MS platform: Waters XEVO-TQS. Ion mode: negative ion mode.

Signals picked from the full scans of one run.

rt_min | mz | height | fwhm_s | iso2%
0.22 | 339.813 | 3.3e6 | 16 | -
0.22 | 223.172 | 2.5e6 | 13 | -
0.35 | 449.597 | 2.8e6 | 18 | -
0.48 | 146.667 | 3.3e6 | 13 | -
0.48 | 61.515 | 2.8e6 | 21 | -
0.48 | 146.987 | 2.0e6 | 13 | -
0.79 | 314.718 | 7.3e6 | 17 | -
0.84 | 125.412 | 7.3e6 | 80 | -
0.88 | 179.382 | 8.0e6 | 59 | -
0.88 | 151.213 | 7.9e6 | 67 | -
0.88 | 151.277 | 7.7e6 | 25 | -
0.88 | 150.637 | 7.0e6 | 64 | -
0.92 | 114.336 | 7.6e6 | 41 | -
1.07 | 204.223 | 6.8e6 | 33 | -
1.07 | 451.134 | 5.7e6 | 50 | -
1.07 | 207.680 | 4.4e6 | 32 | -
1.07 | 207.744 | 4.3e6 | 16 | -
1.07 | 179.447 | 4.0e6 | 53 | -
1.07 | 212.225 | 3.9e6 | 55 | -
1.07 | 478.787 | 3.5e6 | 37 | -
1.07 | 127.973 | 3.3e6 | 34 | -
1.07 | 140.393 | 3.3e6 | 45 | -
1.12 | 478.531 | 7.5e6 | 45 | -
1.12 | 477.699 | 5.4e6 | 21 | -
1.12 | 450.878 | 5.2e6 | 45 | -
1.12 | 478.659 | 5.2e6 | 50 | -
1.12 | 207.936 | 4.5e6 | 37 | -
1.12 | 479.107 | 4.4e6 | 47 | -
1.12 | 478.723 | 4.3e6 | 34 | -
1.12 | 207.552 | 3.8e6 | 32 | -
1.12 | 479.619 | 3.0e6 | 16 | -
1.16 | 450.750 | 5.7e6 | 47 | -
1.16 | 450.814 | 5.6e6 | 45 | -
1.16 | 451.070 | 5.4e6 | 42 | -
1.16 | 205.247 | 5.3e6 | 32 | -
1.16 | 208.064 | 4.1e6 | 34 | -
1.16 | 479.235 | 3.6e6 | 34 | -
1.16 | 242.570 | 2.9e6 | 18 | -
1.21 | 478.595 | 7.2e6 | 45 | -
1.21 | 450.686 | 5.8e6 | 45 | -
1.21 | 477.763 | 5.4e6 | 42 | -
1.21 | 206.271 | 3.2e6 | 34 | -
1.21 | 223.493 | 3.2e6 | 24 | -
1.25 | 451.518 | 4.9e6 | 37 | -
1.25 | 451.198 | 4.2e6 | 53 | -
1.29 | 477.955 | 7.6e6 | 50 | -
1.29 | 449.661 | 7.1e6 | 29 | -
1.29 | 451.390 | 4.8e6 | 53 | -
1.29 | 478.979 | 4.4e6 | 47 | -
1.29 | 227.974 | 2.5e6 | 21 | -
1.29 | 298.970 | 2.3e6 | 21 | -
1.34 | 451.326 | 4.7e6 | 45 | -
1.34 | 207.808 | 3.2e6 | 37 | -
1.34 | 200.701 | 2.9e6 | 18 | -
1.34 | 298.714 | 2.7e6 | 24 | -
1.38 | 451.454 | 3.9e6 | 45 | -
1.38 | 151.341 | 3.6e6 | 50 | -
1.38 | 200.894 | 3.1e6 | 32 | -
1.38 | 479.427 | 2.3e6 | 37 | -
1.42 | 201.150 | 3.9e6 | 16 | -
1.42 | 298.842 | 3.6e6 | 21 | -
1.42 | 127.909 | 3.4e6 | 37 | -
1.42 | 217.411 | 3.3e6 | 18 | -
1.42 | 178.422 | 3.2e6 | 26 | -
1.42 | 216.258 | 3.1e6 | 16 | -
1.42 | 326.305 | 3.1e6 | 24 | -
1.42 | 340.005 | 2.2e6 | 21 | -
1.47 | 228.294 | 4.9e6 | 18 | -
1.47 | 228.038 | 3.2e6 | 11 | -
1.47 | 478.851 | 3.2e6 | 24 | -
1.47 | 364.779 | 2.8e6 | 16 | -
1.51 | 645.533 | 4.5e6 | 13 | -
1.51 | 213.249 | 3.1e6 | 37 | -
1.51 | 115.360 | 2.9e6 | 13 | -
1.51 | 180.023 | 2.8e6 | 32 | -
1.51 | 365.419 | 2.5e6 | 16 | -
1.56 | 280.725 | 2.7e6 | 21 | -
1.56 | 479.171 | 2.4e6 | 32 | -
1.60 | 201.086 | 4.5e6 | 53 | -
1.60 | 311.646 | 3.8e6 | 37 | -
1.60 | 123.299 | 3.3e6 | 66 | -
1.64 | 478.915 | 3.7e6 | 24 | -
1.69 | 451.582 | 5.6e6 | 40 | -
1.69 | 127.717 | 3.1e6 | 97 | -
1.69 | 200.701 | 2.3e6 | 21 | -
1.73 | 199.741 | 7.5e6 | 16 | -
1.73 | 195.260 | 6.9e6 | 16 | -
1.73 | 196.156 | 5.8e6 | 29 | -
1.73 | 195.196 | 5.4e6 | 16 | -
1.73 | 197.180 | 5.0e6 | 13 | -
1.73 | 221.316 | 4.2e6 | 40 | -
1.73 | 200.125 | 4.0e6 | 24 | -
1.73 | 198.205 | 3.2e6 | 26 | -
1.73 | 340.197 | 2.6e6 | 26 | -
1.78 | 160.752 | 7.9e6 | 34 | -
1.78 | 126.180 | 7.9e6 | 80 | -
1.78 | 182.776 | 7.8e6 | 16 | -
1.78 | 183.096 | 7.5e6 | 16 | -
1.78 | 183.032 | 7.1e6 | 13 | -
1.78 | 199.997 | 7.0e6 | 26 | -
1.78 | 182.648 | 6.9e6 | 13 | -
1.78 | 199.357 | 6.9e6 | 18 | -
1.78 | 182.584 | 6.7e6 | 13 | -
1.78 | 184.824 | 6.7e6 | 8 | -
1.78 | 183.224 | 6.4e6 | 16 | -
1.78 | 199.485 | 6.4e6 | 21 | -
1.78 | 210.304 | 6.2e6 | 11 | -
1.78 | 183.160 | 5.9e6 | 11 | -
1.78 | 182.520 | 5.6e6 | 21 | -
1.78 | 136.872 | 5.1e6 | 16 | -
1.78 | 125.348 | 4.4e6 | 71 | -
1.78 | 184.760 | 4.3e6 | 21 | -
1.78 | 184.696 | 3.9e6 | 21 | -
1.78 | 196.220 | 3.6e6 | 21 | -
1.78 | 339.621 | 3.4e6 | 42 | -
1.78 | 221.252 | 3.2e6 | 32 | -
1.78 | 222.148 | 2.5e6 | 29 | -
1.78 | 201.214 | 2.3e6 | 40 | -
1.82 | 224.005 | 7.8e6 | 34 | -
1.82 | 223.365 | 7.1e6 | 34 | -
1.82 | 133.030 | 7.0e6 | 13 | -
1.82 | 221.636 | 6.8e6 | 32 | -
1.82 | 137.064 | 6.2e6 | 26 | -
1.82 | 223.301 | 5.9e6 | 37 | -
1.82 | 225.733 | 5.6e6 | 32 | -
1.82 | 222.020 | 5.4e6 | 29 | -
1.82 | 160.496 | 5.3e6 | 29 | -
1.82 | 222.084 | 5.1e6 | 29 | -
1.82 | 182.456 | 4.8e6 | 21 | -
1.82 | 225.989 | 4.6e6 | 26 | -
1.82 | 225.669 | 4.5e6 | 26 | -
1.82 | 137.128 | 4.3e6 | 32 | -
1.82 | 182.391 | 3.8e6 | 24 | -
1.82 | 224.133 | 3.5e6 | 26 | -
1.82 | 155.758 | 3.3e6 | 24 | -
1.82 | 225.349 | 3.2e6 | 26 | -
1.82 | 125.284 | 2.8e6 | 45 | -
1.86 | 223.557 | 8.0e6 | 32 | -
1.86 | 134.439 | 7.9e6 | 18 | -
1.86 | 162.865 | 7.3e6 | 32 | -
1.86 | 223.429 | 7.2e6 | 32 | -
1.86 | 197.244 | 7.1e6 | 16 | -
1.86 | 162.609 | 6.7e6 | 32 | -
1.86 | 221.892 | 6.6e6 | 29 | -
1.86 | 221.956 | 6.3e6 | 29 | -
1.86 | 221.508 | 5.7e6 | 32 | -
1.86 | 136.680 | 5.1e6 | 11 | -
1.86 | 136.936 | 5.0e6 | 42 | -
1.86 | 134.311 | 4.1e6 | 37 | -
1.86 | 221.380 | 3.9e6 | 37 | -
1.86 | 93.016 | 2.5e6 | 37 | -
1.91 | 160.880 | 7.4e6 | 34 | -
1.91 | 160.944 | 7.3e6 | 18 | -
1.91 | 162.801 | 7.1e6 | 26 | -
1.91 | 162.929 | 6.4e6 | 29 | -
1.91 | 162.417 | 5.4e6 | 29 | -
1.91 | 225.477 | 5.3e6 | 26 | -
1.91 | 225.925 | 4.8e6 | 29 | -
1.91 | 163.121 | 3.7e6 | 26 | -
1.91 | 225.285 | 3.0e6 | 24 | -
1.95 | 221.764 | 7.7e6 | 34 | -
1.95 | 221.828 | 7.6e6 | 26 | -
1.95 | 221.700 | 6.7e6 | 32 | -
1.95 | 161.008 | 6.3e6 | 29 | -
1.95 | 163.057 | 4.7e6 | 34 | -
1.95 | 161.136 | 3.5e6 | 32 | -
1.95 | 226.117 | 3.1e6 | 18 | -
1.95 | 213.121 | 2.7e6 | 13 | -
2.00 | 221.444 | 7.3e6 | 37 | -
2.00 | 221.572 | 6.1e6 | 29 | -
2.00 | 224.069 | 6.1e6 | 29 | -
2.00 | 225.797 | 5.4e6 | 29 | -
2.00 | 225.605 | 4.4e6 | 47 | -
2.00 | 226.053 | 4.4e6 | 42 | -
2.00 | 257.615 | 4.0e6 | 16 | -
2.00 | 312.350 | 3.9e6 | 16 | -
2.00 | 92.631 | 3.0e6 | 26 | -
2.00 | 127.652 | 2.4e6 | 18 | -
2.00 | 311.838 | 2.3e6 | 18 | -
2.04 | 225.541 | 5.8e6 | 26 | -
2.04 | 164.786 | 4.5e6 | 21 | -
2.04 | 164.978 | 4.5e6 | 24 | -
2.04 | 164.914 | 4.1e6 | 34 | -
2.04 | 257.487 | 2.7e6 | 18 | -
2.04 | 165.042 | 2.7e6 | 18 | -
2.04 | 296.602 | 2.5e6 | 18 | -
2.04 | 402.355 | 2.2e6 | 24 | -
2.08 | 160.432 | 6.1e6 | 32 | -
2.08 | 162.993 | 6.0e6 | 32 | -
2.08 | 160.368 | 4.8e6 | 29 | -
2.08 | 225.413 | 4.4e6 | 37 | -
2.08 | 135.207 | 4.2e6 | 50 | -
2.08 | 164.401 | 3.5e6 | 21 | -
2.08 | 325.729 | 3.0e6 | 16 | -
2.08 | 132.326 | 2.9e6 | 21 | -
2.08 | 326.049 | 2.8e6 | 21 | -
2.08 | 257.807 | 2.6e6 | 40 | -
2.13 | 160.560 | 7.7e6 | 34 | -
2.13 | 162.737 | 7.6e6 | 29 | -
2.13 | 162.545 | 7.4e6 | 13 | -
